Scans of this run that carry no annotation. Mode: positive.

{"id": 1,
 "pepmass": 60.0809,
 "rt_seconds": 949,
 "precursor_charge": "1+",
 "data": [[60.045, 27], [60.080, 100]]}

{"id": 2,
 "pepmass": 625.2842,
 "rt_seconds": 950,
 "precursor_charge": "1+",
 "data": [[73.028, 2], [89.062, 6], [111.114, 3], [125.022, 9], [133.084, 3], [200.989, 2], [216.995, 6], [221.232, 4], [235.011, 9], [287.063, 4], [291.069, 17], [301.139, 14], [345.136, 3], [347.135, 100], [347.225, 7], [347.320, 3], [351.134, 3], [353.137, 3], [589.018, 3], [594.350, 2], [601.522, 3], [619.302, 3]]}

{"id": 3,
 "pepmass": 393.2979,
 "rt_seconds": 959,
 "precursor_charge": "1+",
 "data": [[57.071, 4], [80.049, 9], [95.084, 9], [137.056, 7], [154.057, 8], [191.998, 4], [203.179, 5], [240.227, 5], [265.198, 9], [287.193, 3], [317.053, 4], [319.222, 4], [329.211, 5], [331.153, 5], [333.207, 5], [337.252, 6], [361.107, 9], [361.201, 4], [363.000, 7], [375.248, 8], [375.295, 8], [393.299, 100]]}

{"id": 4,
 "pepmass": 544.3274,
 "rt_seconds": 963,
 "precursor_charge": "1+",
 "data": [[84.077, 20], [104.107, 57], [133.100, 38], [147.078, 30], [149.020, 20], [149.096, 20], [153.093, 31], [165.088, 16], [189.113, 100], [190.114, 17], [213.125, 26], [229.161, 14], [242.286, 20], [301.143, 18], [304.918, 18], [324.936, 18], [371.227, 19], [417.123, 20], [441.130, 16], [452.820, 16], [483.255, 18], [512.393, 19]]}

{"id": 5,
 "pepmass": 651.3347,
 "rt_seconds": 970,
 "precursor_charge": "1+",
 "data": [[83.050, 2], [103.040, 1], [147.103, 1], [184.072, 15], [185.075, 4], [207.059, 1], [316.136, 1], [325.211, 1], [359.184, 1], [397.015, 1], [397.241, 1], [407.218, 1], [451.155, 1], [507.262, 2], [507.384, 1], [563.071, 1], [575.365, 2], [578.522, 1], [605.387, 5], [615.098, 1], [620.763, 1], [651.335, 100]]}

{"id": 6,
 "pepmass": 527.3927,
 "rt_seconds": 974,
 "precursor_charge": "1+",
 "data": [[107.087, 30], [129.088, 36], [134.090, 46], [170.156, 58], [184.073, 27], [186.077, 30], [212.235, 30], [234.065, 29], [313.203, 26], [319.192, 32], [327.196, 35], [387.861, 40], [403.224, 52], [411.288, 26], [417.819, 39], [451.082, 65], [478.167, 26], [487.197, 40], [495.348, 45], [514.958, 59], [524.177, 38], [527.395, 100]]}

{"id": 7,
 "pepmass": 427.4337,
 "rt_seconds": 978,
 "data": [[60.078, 2], [155.124, 3], [283.281, 2], [339.344, 11], [364.352, 2], [370.890, 1], [371.299, 2], [395.182, 2], [395.406, 12], [410.131, 1], [413.421, 2], [427.432, 100]]}

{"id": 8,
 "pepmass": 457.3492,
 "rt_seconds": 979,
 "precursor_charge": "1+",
 "data": [[81.068, 3], [89.041, 3], [171.097, 3], [186.064, 2], [201.206, 3], [203.164, 3], [221.175, 9], [236.161, 5], [255.136, 2], [260.074, 3], [276.023, 4], [305.235, 3], [329.107, 2], [358.277, 3], [361.167, 2], [383.231, 3], [411.295, 25], [426.326, 2], [437.324, 3], [439.292, 16], [439.338, 5], [457.350, 100]]}

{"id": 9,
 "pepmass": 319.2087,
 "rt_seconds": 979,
 "data": [[185.089, 26], [242.212, 62], [266.173, 50], [286.892, 30], [286.944, 22], [287.005, 100], [287.114, 57], [287.156, 37], [287.204, 76], [301.215, 62]]}

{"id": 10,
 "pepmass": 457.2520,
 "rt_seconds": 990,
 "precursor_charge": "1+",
 "data": [[67.000, 3], [81.018, 54], [94.025, 9], [95.031, 2], [97.044, 3], [100.112, 3], [152.145, 2], [164.105, 7], [178.116, 4], [179.127, 3], [192.137, 8], [195.000, 3], [213.089, 4], [221.175, 100], [236.163, 19], [260.075, 6], [285.137, 12], [411.295, 10], [421.226, 3], [439.288, 8], [439.409, 2], [457.250, 25]]}

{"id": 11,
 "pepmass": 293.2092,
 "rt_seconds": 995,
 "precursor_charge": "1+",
 "data": [[57.069, 72], [90.978, 33], [111.043, 16], [127.025, 86], [127.085, 5], [170.940, 22], [177.123, 67], [177.169, 4], [179.094, 35], [203.013, 47], [251.189, 61], [251.227, 8], [266.927, 23], [293.211, 100]]}

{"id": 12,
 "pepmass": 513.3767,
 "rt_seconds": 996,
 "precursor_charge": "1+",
 "data": [[60.083, 4], [104.109, 39], [133.170, 18], [147.028, 37], [208.137, 21], [208.910, 48], [212.164, 53], [213.083, 25], [270.310, 47], [274.273, 11], [332.990, 22], [333.250, 46], [349.323, 8], [437.295, 17], [439.313, 31], [457.338, 14], [459.510, 11], [467.254, 18], [481.398, 17], [481.453, 8], [495.495, 5], [513.372, 100]]}

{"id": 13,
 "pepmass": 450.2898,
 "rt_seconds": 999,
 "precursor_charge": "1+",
 "data": [[60.078, 3], [68.973, 2], [73.064, 23], [74.047, 3], [85.030, 2], [123.115, 3], [149.024, 4], [167.068, 2], [186.087, 3], [188.915, 4], [203.143, 3], [233.004, 3], [240.149, 5], [303.957, 2], [314.798, 2], [322.263, 3], [413.401, 2], [431.816, 4], [432.394, 2], [433.398, 3], [442.173, 3], [450.290, 100]]}

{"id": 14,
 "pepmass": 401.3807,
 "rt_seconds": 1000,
 "data": [[157.104, 1], [209.185, 3], [281.261, 2], [312.291, 1], [313.291, 4], [323.260, 1], [345.188, 2], [351.235, 2], [368.953, 1], [369.114, 2], [369.149, 3], [369.194, 1], [369.230, 1], [369.278, 1], [369.355, 8], [369.898, 1], [383.258, 1], [384.279, 3], [384.324, 1], [401.380, 100]]}

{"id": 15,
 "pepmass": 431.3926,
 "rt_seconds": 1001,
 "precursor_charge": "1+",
 "data": [[55.051, 1], [81.069, 5], [85.100, 1], [133.046, 2], [186.178, 1], [210.953, 2], [235.183, 2], [253.065, 2], [254.897, 3], [298.263, 2], [311.293, 39], [311.943, 1], [312.296, 100], [312.384, 2], [326.963, 2], [328.295, 2], [385.203, 2], [399.383, 2], [431.392, 29]]}

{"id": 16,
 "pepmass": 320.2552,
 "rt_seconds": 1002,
 "data": [[107.070, 1], [198.828, 1], [229.167, 1], [256.863, 1], [285.164, 1], [287.875, 2], [288.205, 1], [303.180, 2], [303.245, 1], [303.287, 3], [304.093, 1], [320.255, 100]]}

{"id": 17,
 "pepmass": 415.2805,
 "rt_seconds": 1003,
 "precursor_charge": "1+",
 "data": [[119.086, 9], [133.067, 7], [135.113, 6], [183.113, 8], [184.068, 3], [184.205, 3], [243.061, 4], [254.201, 5], [255.114, 3], [298.296, 6], [301.098, 5], [305.224, 6], [313.129, 4], [319.160, 4], [323.192, 8], [354.271, 5], [366.968, 7], [384.252, 5], [384.366, 11], [397.231, 4], [397.372, 5], [415.281, 100]]}

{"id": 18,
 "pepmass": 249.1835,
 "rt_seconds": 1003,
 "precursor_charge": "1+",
 "data": [[81.067, 48], [81.115, 3], [84.960, 29], [85.067, 48], [142.907, 33], [142.980, 53], [184.878, 43], [184.907, 4], [184.962, 12], [185.022, 50], [193.102, 31], [193.121, 100], [193.159, 5], [196.935, 8], [202.995, 43], [204.954, 6], [249.182, 60]]}

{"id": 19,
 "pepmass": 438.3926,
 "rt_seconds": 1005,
 "data": [[233.157, 70], [239.146, 26], [271.241, 22], [296.291, 48], [315.248, 72], [318.185, 24], [374.180, 26], [380.334, 35], [385.332, 100], [391.867, 35], [402.020, 66], [405.844, 22], [406.258, 45], [407.127, 19], [421.192, 38], [421.356, 57], [422.256, 44], [436.869, 22]]}

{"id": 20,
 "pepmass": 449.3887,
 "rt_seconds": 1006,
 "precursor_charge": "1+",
 "data": [[57.069, 5], [68.973, 3], [81.072, 4], [86.098, 3], [111.044, 3], [133.084, 6], [140.994, 5], [171.117, 3], [177.161, 3], [213.003, 5], [230.255, 4], [236.199, 100], [254.961, 3], [289.210, 4], [321.251, 6], [358.299, 4], [361.251, 4], [370.825, 4], [374.301, 3], [399.172, 4], [414.304, 4], [431.381, 4]]}

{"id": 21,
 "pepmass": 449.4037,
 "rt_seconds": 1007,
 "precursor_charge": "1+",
 "data": [[68.977, 5], [71.084, 5], [82.943, 5], [89.056, 2], [90.976, 8], [125.037, 4], [163.074, 6], [164.969, 3], [179.069, 3], [181.079, 5], [215.149, 4], [236.199, 100], [237.057, 4], [237.197, 4], [291.136, 2], [321.254, 5], [337.233, 3], [342.247, 2], [393.308, 3], [401.231, 2], [403.265, 2], [429.233, 3]]}

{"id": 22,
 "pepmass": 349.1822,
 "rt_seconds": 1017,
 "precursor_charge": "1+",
 "data": [[57.049, 16], [83.083, 32], [107.048, 13], [111.116, 74], [127.111, 58], [131.950, 100], [137.046, 27], [152.844, 12], [179.104, 45], [189.826, 20], [191.142, 89], [207.065, 60], [247.014, 51], [262.094, 15], [266.851, 90], [277.070, 34], [282.996, 31], [290.179, 16], [298.265, 36], [302.917, 35], [317.163, 75], [345.133, 44]]}

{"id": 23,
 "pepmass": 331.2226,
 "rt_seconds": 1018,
 "data": [[108.083, 1], [135.051, 2], [149.025, 2], [151.075, 1], [169.119, 1], [204.112, 2], [249.115, 2], [267.172, 1], [275.138, 1], [283.177, 1], [285.289, 6], [286.293, 15], [295.255, 1], [296.099, 1], [299.161, 1], [299.204, 2], [314.304, 1], [314.692, 1], [331.224, 100]]}

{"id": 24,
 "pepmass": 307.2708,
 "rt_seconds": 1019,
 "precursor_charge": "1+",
 "data": [[83.010, 1], [84.959, 8], [85.099, 6], [105.106, 5], [109.097, 8], [121.066, 4], [152.137, 8], [160.856, 1], [160.989, 14], [167.141, 3], [167.157, 2], [184.072, 5], [189.125, 4], [197.087, 5], [207.210, 5], [207.241, 1], [214.966, 4], [233.158, 11], [256.860, 1], [261.115, 4], [303.094, 1], [307.271, 100]]}

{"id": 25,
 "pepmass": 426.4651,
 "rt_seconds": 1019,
 "data": [[58.064, 4], [102.072, 1], [168.861, 1], [230.247, 1], [269.154, 1], [297.297, 2], [313.294, 1], [318.272, 2], [339.344, 8], [340.219, 1], [354.283, 1], [357.346, 2], [371.257, 1], [391.245, 2], [393.709, 1], [394.292, 1], [394.321, 1], [395.165, 1], [395.315, 1], [395.405, 10], [409.411, 1], [426.467, 100]]}

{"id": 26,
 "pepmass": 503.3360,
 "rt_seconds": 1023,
 "data": [[104.063, 6], [133.098, 6], [179.106, 4], [189.110, 4], [304.204, 7], [336.186, 6], [338.209, 15], [339.764, 3], [352.185, 4], [355.206, 8], [362.277, 39], [438.374, 3], [471.276, 4], [471.310, 4], [485.270, 6], [486.295, 100], [488.134, 3], [494.350, 5], [500.516, 3]]}

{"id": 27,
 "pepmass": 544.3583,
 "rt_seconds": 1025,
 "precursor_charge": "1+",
 "data": [[60.054, 5], [60.081, 100], [67.013, 3], [71.087, 4], [83.083, 2], [91.053, 3], [104.107, 4], [105.066, 3], [133.102, 28], [134.997, 1], [149.095, 2], [169.087, 2], [171.098, 7], [184.073, 83], [185.072, 2], [189.113, 4], [256.270, 2], [337.199, 2], [483.255, 2], [485.260, 4], [526.328, 2], [526.768, 3]]}

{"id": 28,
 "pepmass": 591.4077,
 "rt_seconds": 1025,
 "data": [[108.078, 5], [523.265, 1], [527.149, 1], [543.333, 1], [547.376, 1], [556.293, 2], [559.120, 1], [559.370, 3], [560.368, 1], [569.967, 3], [574.401, 2], [575.184, 1], [591.410, 100]]}

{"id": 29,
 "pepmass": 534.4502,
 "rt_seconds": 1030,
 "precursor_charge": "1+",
 "data": [[69.031, 5], [81.032, 3], [81.069, 5], [106.070, 3], [111.042, 2], [119.085, 14], [123.119, 7], [133.102, 2], [138.986, 4], [152.107, 52], [163.148, 2], [176.962, 3], [195.051, 3], [197.226, 2], [205.976, 3], [242.159, 2], [275.112, 4], [383.353, 28], [466.362, 3], [474.259, 3], [517.327, 3], [534.443, 100]]}

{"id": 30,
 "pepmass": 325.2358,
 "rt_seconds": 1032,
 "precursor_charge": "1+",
 "data": [[84.956, 12], [95.007, 25], [97.102, 18], [109.101, 24], [142.087, 28], [193.086, 8], [279.216, 42], [279.307, 2], [307.162, 8], [325.234, 100]]}

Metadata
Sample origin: Mus musculus
MS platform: 6545 Q-TOF LC/MS
Latitude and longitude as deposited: 40.00 N, 83.02 W
Material: bronchoalveolar lavage fluid
Health: ARDS
Treatment: ARDS, LPS
Extract: chloroform-methanol-water (1:3:1)
Project: Untargeted metabolomics of mice BALF (treatment of ARDS with EVs) (POS mode 1E4 1E3)
Keywords: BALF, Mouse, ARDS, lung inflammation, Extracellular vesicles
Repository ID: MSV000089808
